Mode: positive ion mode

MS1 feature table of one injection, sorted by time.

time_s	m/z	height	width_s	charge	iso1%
825	145.955	6.4e1	31	-	-
827	639.272	6.2e1	3	-	-
827	524.364	3.4e1	10	-	-
828	243.881	9.4e1	10	-	-
828	108.516	2.2e1	6	-	-
828	640.272	3.1e1	4	-	-
828	391.272	3.0e1	4	-	-
829	223.987	3.1e1	12	-	-
829	181.119	2.5e1	18	-	-
829	245.875	5.1e1	2	-	-
829	383.254	3.9e1	5	-	-
830	614.481	2.8e1	12	-	-
830	635.422	2.3e1	6	-	-
830	633.406	9.2e1	4	-	-
830	395.242	2.5e1	4	-	-
830	650.414	2.4e1	8	1	61
830	443.333	2.4e1	10	-	-
831	281.264	2.8e1	7	-	-
831	317.205	2.7e1	6	-	-
831	133.977	3.3e1	14	-	-
831	656.279	2.2e1	6	-	-
832	640.282	2.6e1	7	-	-
832	601.417	2.2e1	6	-	-
832	140.987	7.2e1	3	-	-
833	599.409	6.2e1	8	-	-
833	649.406	3.4e1	4	-	-
833	631.398	2.8e1	9	-	-
833	108.907	2.5e1	53	-	-
833	113.015	2.5e1	6	-	-
833	382.245	2.3e1	7	-	-
834	141.984	2.9e1	8	-	-
834	153.129	2.3e1	3	-	-
834	317.209	2.7e1	7	-	-
835	245.875	5.1e1	5	1	22
835	618.416	3.6e1	5	-	-
835	392.272	2.7e1	7	-	-
835	337.270	5.5e1	6	-	-
835	383.250	4.4e1	11	-	-
836	297.078	2.6e1	12	-	-
836	142.985	2.3e1	7	-	-
837	399.308	4.0e1	8	-	-
837	106.906	2.5e1	16	-	-
837	619.446	2.4e1	7	-	-
837	422.384	2.2e1	2	-	-
838	263.232	6.6e1	12	-	-
838	639.272	4.1e1	7	-	-
838	391.272	2.9e1	5	-	-
838	133.972	2.3e1	11	-	-
838	114.956	2.3e1	18	-	-
839	633.407	7.8e1	4	-	-
839	140.988	5.8e1	5	-	-
839	599.404	6.0e1	5	-	-
839	443.323	2.7e1	4	-	-
840	356.282	2.4e1	6	-	-
840	245.878	4.8e1	26	-	-
841	616.404	6.0e1	4	-	-
841	732.557	5.2e1	23	-	-
841	665.404	2.2e1	4	-	-
841	335.149	9.7e1	13	1	24
841	649.415	3.1e1	4	-	-
841	377.320	2.3e1	9	-	-
842	392.274	3.5e1	10	-	-
842	381.237	3.4e1	4	-	-
842	613.479	2.8e1	10	-	-
842	313.272	2.2e1	3	-	-
843	399.307	4.4e1	3	-	-
843	443.332	3.9e1	4	-	-
843	261.216	2.6e1	5	-	-
844	182.962	9.2e1	4	-	-
844	235.165	2.3e1	8	-	-
844	772.480	6.0e1	4	-	-
844	112.514	2.6e1	4	-	-
845	280.234	7.5e1	5	-	-
845	614.468	2.6e1	4	-	-
845	102.128	3.9e1	48	-	-
845	112.516	2.6e1	4	-	-
846	177.053	7.3e1	220	-	-
846	337.153	4.5e1	8	-	-
846	352.315	3.5e1	13	-	-
846	139.987	4.9e1	11	-	-
846	223.987	3.5e1	14	-	-
848	772.469	6.1e1	15	-	-
848	450.206	3.3e1	2	-	-
848	229.138	2.4e1	8	-	-
848	281.242	2.3e1	7	-	-
848	245.223	5.3e1	13	-	-
848	264.238	3.7e1	4	-	-
848	328.262	3.1e1	19	-	-
848	416.252	2.2e1	2	-	-
849	635.419	5.0e1	13	-	-
849	181.120	3.0e1	5	-	-
849	639.274	2.8e1	8	1	54
849	655.401	2.2e1	5	-	-
849	597.387	7.0e1	6	-	-
849	632.401	6.6e1	15	-	-
849	732.567	5.7e1	6	-	-
849	206.100	3.8e1	12	-	-
849	318.208	2.9e1	6	-	-
849	269.174	2.5e1	3	-	-
849	303.193	2.3e1	7	-	-
850	382.247	5.5e1	12	-	-
850	397.239	3.2e1	4	-	-
850	583.403	3.1e1	4	-	-
850	435.280	2.8e1	7	-	-
850	581.397	9.5e1	10	-	-
850	598.397	6.9e1	11	-	-
850	614.387	3.7e1	5	-	-
850	233.155	3.0e1	7	-	-
850	733.558	2.8e1	5	-	-
850	435.288	2.4e1	5	-	-
850	424.264	2.3e1	3	-	-
851	672.417	7.9e1	12	1	60
851	280.233	7.3e1	3	-	-
851	206.098	3.9e1	7	-	-
851	181.123	3.3e1	15	-	-
851	415.247	3.1e1	4	-	-
851	619.430	4.5e1	10	-	-
851	337.148	4.4e1	8	-	-
851	299.195	3.9e1	6	-	-
851	315.192	3.7e1	6	-	-
851	102.126	3.5e1	7	-	-
851	443.323	3.5e1	7	-	-
851	665.398	3.4e1	9	-	-
851	297.078	2.3e1	4	-	-
852	317.207	9.2e1	13	-	-
852	631.397	7.9e1	14	-	-
852	139.987	5.3e1	16	-	-
852	395.254	3.5e1	9	-	-
853	381.241	5.3e1	7	-	-
853	264.236	4.3e1	12	-	-
853	365.242	4.2e1	7	-	-
853	408.256	3.0e1	14	-	-
853	647.395	2.5e1	7	-	-
853	649.407	7.8e1	13	-	-
853	773.469	2.9e1	5	-	-
853	409.261	2.6e1	6	-	-
853	103.959	2.5e1	12	-	-
854	291.190	4.7e1	8	-	-
854	570.482	3.1e1	12	-	-
854	587.416	2.7e1	3	-	-
854	377.321	2.3e1	8	-	-
855	660.417	5.6e1	9	-	-
855	673.427	4.8e1	5	-	-
855	299.198	4.5e1	14	-	-
855	614.397	3.6e1	5	-	-
855	613.378	2.6e1	9	-	-
855	381.234	5.5e1	8	-	-
855	778.539	4.1e1	8	-	-
855	186.983	2.7e1	2	-	-
855	415.239	2.6e1	5	-	-
855	273.172	2.3e1	11	-	-
856	582.394	3.9e1	5	-	-
856	145.957	3.5e1	3	-	-
856	233.150	3.0e1	9	-	-
856	229.139	2.4e1	8	-	-
856	338.276	6.0e1	6	-	-
856	328.267	3.7e1	7	-	-
856	359.230	2.5e1	4	-	-
856	636.406	2.5e1	4	-	-
857	377.230	2.9e1	5	-	-
857	557.123	2.4e1	5	-	-
857	733.564	2.9e1	10	-	-
857	422.374	2.6e1	9	-	-
858	315.197	4.1e1	4	-	-
858	443.323	3.5e1	6	-	-
858	365.242	3.3e1	4	-	-
858	582.407	3.0e1	4	-	-
858	144.981	2.3e1	26	-	-
858	581.391	5.7e1	4	-	-
859	859.451	2.3e1	6	-	-
861	328.263	3.6e1	10	-	-
861	269.171	2.5e1	5	-	-
862	113.013	2.9e1	11	-	-
864	655.272	7.8e1	13	1	52
864	778.533	7.7e1	26	-	-
864	800.512	3.8e1	4	-	-
864	114.075	2.3e1	4	-	-
864	101.508	3.5e1	4	-	-
864	367.185	3.3e1	10	-	-
864	801.498	2.4e1	4	-	-
866	450.267	5.1e1	7	-	-
866	639.438	3.9e1	7	-	-
866	634.416	2.3e1	5	-	-
866	391.287	3.4e1	8	-	-
867	605.114	3.7e1	3	-	-
867	736.493	2.2e1	5	-	-
868	149.022	8.0e1	145	-	-
868	242.954	5.7e1	40	-	-
868	653.257	4.4e1	12	-	-
868	179.067	2.7e1	20	-	-
868	507.174	6.2e1	4	-	-
868	145.952	3.4e1	12	-	-
869	263.231	5.8e1	5	-	-
869	106.905	2.5e1	18	-	-
869	605.101	4.6e1	5	-	-
870	487.221	4.6e1	13	-	-
870	472.249	3.4e1	4	-	-
870	117.962	3.0e1	5	-	-
871	245.879	3.7e1	17	-	-
871	715.188	2.8e1	7	-	-
